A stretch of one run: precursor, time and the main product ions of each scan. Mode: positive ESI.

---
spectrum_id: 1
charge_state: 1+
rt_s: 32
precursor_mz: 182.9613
mass_to_charge: [90.948, 97.969, 112.967, 113.964, 119.019, 123.044, 124.025, 131.974, 140.962, 141.958, 142.035, 142.046, 159.969, 160.045]
y: [4, 3, 7, 100, 2, 3, 2, 18, 2, 20, 14, 4, 10, 4]

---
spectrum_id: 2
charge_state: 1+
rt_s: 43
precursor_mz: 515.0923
mass_to_charge: [170.996, 190.986, 201.007, 214.986, 219.017, 232.997, 243.017, 261.028, 279.038, 317.018, 321.049, 335.027, 353.039, 515.092]
y: [30, 26, 41, 22, 50, 80, 36, 100, 24, 23, 28, 20, 22, 45]

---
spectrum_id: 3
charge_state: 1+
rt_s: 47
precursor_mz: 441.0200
mass_to_charge: [100.991, 126.971, 128.986, 144.981, 146.997, 154.965, 165.007, 172.976, 190.986, 208.997, 244.997, 270.976, 288.987, 306.997]
y: [12, 4, 7, 8, 8, 6, 7, 36, 100, 64, 16, 15, 82, 87]

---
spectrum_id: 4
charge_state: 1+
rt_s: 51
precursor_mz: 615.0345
mass_to_charge: [84.960, 98.976, 124.991, 143.002, 161.012, 186.992, 205.002, 211.027, 223.013, 248.992, 267.003, 317.019, 404.998, 423.008]
y: [24, 32, 46, 99, 40, 64, 92, 13, 35, 79, 37, 22, 100, 77]

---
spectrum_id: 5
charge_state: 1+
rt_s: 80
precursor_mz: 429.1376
mass_to_charge: [126.863, 132.988, 134.058, 161.019, 217.047, 236.998, 237.035, 249.074, 250.185, 267.084, 274.882, 294.963, 307.064, 429.137]
y: [2, 5, 2, 6, 14, 6, 10, 6, 2, 3, 3, 2, 2, 100]

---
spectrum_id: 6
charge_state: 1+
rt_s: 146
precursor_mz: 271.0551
mass_to_charge: [81.071, 166.059, 179.034, 191.069, 195.041, 199.037, 221.019, 234.841, 239.029, 253.045]
y: [33, 27, 29, 32, 32, 36, 80, 34, 99, 100]

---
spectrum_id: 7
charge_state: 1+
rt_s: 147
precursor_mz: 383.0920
mass_to_charge: [185.043, 215.940, 221.042, 383.094]
y: [21, 4, 19, 100]

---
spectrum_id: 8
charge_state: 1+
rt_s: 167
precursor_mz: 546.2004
mass_to_charge: [120.996, 138.022, 140.068, 199.112, 200.120, 201.126, 211.111, 215.106, 217.122, 229.122, 230.130, 231.137, 348.125, 366.135]
y: [8, 43, 4, 43, 3, 4, 5, 3, 3, 76, 100, 2, 5, 3]

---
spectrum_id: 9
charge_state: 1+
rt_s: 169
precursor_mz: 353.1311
mass_to_charge: [85.029, 105.070, 127.039, 130.050, 131.049, 133.065, 149.060, 159.044, 177.055, 191.070, 195.065, 209.081, 321.097, 339.107]
y: [2, 3, 2, 3, 2, 11, 6, 5, 22, 17, 100, 12, 4, 3]

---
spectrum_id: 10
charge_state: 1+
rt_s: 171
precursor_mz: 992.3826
mass_to_charge: [149.060, 177.055, 191.070, 195.065, 209.081, 227.091]
y: [6, 19, 15, 11, 100, 3]

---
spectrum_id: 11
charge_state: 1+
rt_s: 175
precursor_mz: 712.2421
mass_to_charge: [217.048, 263.052, 272.089, 290.100, 308.110, 427.121]
y: [7, 2, 3, 52, 23, 100]

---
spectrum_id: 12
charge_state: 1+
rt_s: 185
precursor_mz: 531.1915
mass_to_charge: [85.029, 145.102, 151.100, 185.133, 187.112, 195.230, 198.104, 201.127, 207.782, 213.128, 217.055, 231.138, 232.146, 232.168]
y: [3, 2, 3, 6, 5, 2, 3, 24, 2, 81, 3, 93, 100, 5]

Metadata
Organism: Stachytarpheta cayennensis
Acquired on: Q Exactive
This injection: latitude and longitude as deposited: 21.64 N, 158.05 W; material: plant; extract: methanol-water (4:1); method: C18 reverse phase, positive mode, Q Exactive
Study: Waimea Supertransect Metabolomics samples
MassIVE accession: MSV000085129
